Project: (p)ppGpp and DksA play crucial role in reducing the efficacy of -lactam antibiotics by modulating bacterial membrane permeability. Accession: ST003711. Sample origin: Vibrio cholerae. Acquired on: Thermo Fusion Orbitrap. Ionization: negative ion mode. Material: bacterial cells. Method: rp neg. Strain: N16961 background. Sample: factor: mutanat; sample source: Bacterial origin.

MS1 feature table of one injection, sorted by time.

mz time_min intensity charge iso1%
362.9411 3.74 5.0e3 - -
193.0353 3.74 4.9e3 - -
171.1025 3.74 4.6e3 - -
229.0120 3.74 4.4e3 - -
629.0547 3.74 4.2e3 - -
159.9862 3.74 3.9e3 - -
112.0039 3.74 3.7e3 - -
437.8487 3.74 3.3e3 - -
617.2250 3.74 3.2e3 - -
429.8598 3.74 2.7e3 - -
102.0276 3.74 2.4e3 - -
127.0399 3.77 2.5e4 - -
230.0283 3.77 2.0e4 - -
307.8907 3.77 1.6e4 - -
164.8360 3.77 1.4e4 - -
191.8550 3.77 1.0e4 - -
183.0275 3.77 9.8e3 - -
99.0449 3.77 7.6e3 - -
274.1411 3.77 6.5e3 - -
172.8301 3.77 6.3e3 - -
149.0242 3.77 5.8e3 - -
266.8509 3.77 4.4e3 - -
141.0192 3.77 3.4e3 - -
303.8963 3.77 2.9e3 - -
158.8466 3.77 2.8e3 - -
132.8677 3.80 3.0e4 - -
551.0823 3.80 1.7e4 2 60
90.9931 3.80 1.4e4 - -
466.0522 3.80 1.3e4 - -
326.9036 3.80 1.2e4 - -
170.8707 3.80 8.7e3 - -
163.0400 3.80 6.7e3 - -
197.8522 3.80 6.0e3 - -
350.9285 3.80 5.5e3 - -
179.0349 3.80 5.3e3 - -
668.0762 3.80 4.2e3 - -
242.9437 3.83 3.6e4 - -
316.9481 3.83 2.3e4 - -
91.0143 3.83 1.5e4 - -
265.9508 3.83 1.3e4 - -
259.9339 3.83 1.3e4 - -
197.9632 3.83 1.3e4 - -
160.9760 3.83 1.0e4 - -
378.9187 3.83 9.7e3 - -
689.0881 3.83 9.3e3 - -
328.9039 3.83 8.0e3 - -
357.2509 3.83 6.4e3 - -
178.0873 3.83 6.3e3 - -
238.1086 3.83 6.1e3 - -
320.8865 3.83 4.6e3 - -
536.1194 3.86 1.0e4 - -
691.1038 3.86 6.4e3 - -
186.9340 3.86 4.8e3 - -
357.1054 3.89 8.6e3 - -
478.0577 3.89 4.5e3 - -
365.0410 3.92 9.5e3 - -
572.6248 3.95 3.0e4 2 101
68.9955 3.95 6.8e3 - -
580.1301 3.98 2.6e4 - -
412.0424 3.98 2.5e4 - -
342.0404 3.98 1.5e4 - -
448.9890 3.98 1.4e4 - -
351.0684 3.98 7.7e3 - -
593.1560 3.98 5.6e3 - -
119.9468 4.00 3.5e4 - -
131.0348 4.00 3.0e4 - -
435.0497 4.00 1.4e4 - -
91.0142 4.00 1.3e4 - -
376.0805 4.00 1.3e4 - -
111.0086 4.00 3.4e3 - -
878.1758 4.03 3.6e4 1 38
465.0397 4.03 1.8e4 2 39
90.9955 4.03 9.4e3 - -
237.9304 4.03 8.0e3 - -
614.6523 4.03 6.7e3 - -
114.9897 4.03 6.3e3 - -
931.0871 4.03 5.7e3 - -
123.9463 4.03 5.6e3 - -
91.2348 4.03 5.3e3 - -
357.8731 4.03 5.1e3 - -
143.8650 4.03 4.8e3 - -
221.8425 4.06 3.2e4 - -
267.8481 4.06 2.9e4 - -
259.8163 4.06 2.7e4 - -
243.8995 4.06 2.6e4 - -
192.9288 4.06 2.5e4 - -
197.8079 4.06 2.3e4 - -
332.1466 4.06 2.1e4 - -
195.8108 4.06 1.7e4 - -
325.8623 4.06 1.4e4 - -
227.8944 4.06 1.4e4 - -
900.1578 4.06 1.3e4 1 34
209.8338 4.06 1.0e4 - -
245.8949 4.06 9.9e3 - -
216.8771 4.06 9.5e3 - -
164.9569 4.06 9.0e3 - -
163.8973 4.06 8.7e3 - -
443.8657 4.06 8.5e3 - -
136.8629 4.06 6.9e3 - -
241.8992 4.06 6.7e3 - -
